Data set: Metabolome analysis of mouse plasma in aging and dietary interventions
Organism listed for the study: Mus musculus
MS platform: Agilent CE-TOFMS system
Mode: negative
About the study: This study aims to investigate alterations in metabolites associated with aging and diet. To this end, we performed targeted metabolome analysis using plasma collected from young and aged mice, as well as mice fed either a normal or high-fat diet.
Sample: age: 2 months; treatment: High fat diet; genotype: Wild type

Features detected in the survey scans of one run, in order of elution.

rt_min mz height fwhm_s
17.48 120.211 5.8e3 7
17.48 123.990 1.8e3 16
17.50 59.680 1.3e4 6
17.51 58.865 4.1e3 13
17.51 294.982 2.5e3 137
17.51 61.665 1.6e3 9
17.52 120.173 7.4e3 8
17.52 58.656 3.7e3 7
17.52 144.996 2.6e3 15
17.53 77.023 1.8e3 17
17.53 61.592 1.6e3 5
17.54 92.370 3.1e3 7
17.54 121.215 2.2e3 7
17.54 137.048 2.0e3 22
17.55 118.692 1.7e3 4
17.57 60.863 2.6e3 5
17.59 60.166 6.6e3 13
17.60 121.176 2.3e3 5
17.63 118.211 1.9e3 5
17.65 92.219 4.8e3 10
17.66 58.847 3.9e3 5
17.66 60.636 3.3e3 6
17.66 62.032 2.1e3 5
17.66 61.373 1.9e3 5
17.66 118.927 1.8e3 11
17.67 92.133 1.1e4 44
17.67 120.703 3.1e3 5
17.67 118.010 1.8e3 9
17.69 59.815 9.5e3 7
17.69 92.292 3.4e3 7
17.69 155.004 1.9e3 36
17.70 121.266 2.1e3 5
17.70 61.610 1.5e3 6
17.71 60.528 3.8e3 9
17.72 121.189 2.6e3 6
17.73 92.537 1.8e3 9
17.73 123.990 1.8e3 21
17.73 118.794 1.6e3 6
17.74 60.185 6.8e3 33
17.74 92.191 4.6e3 5
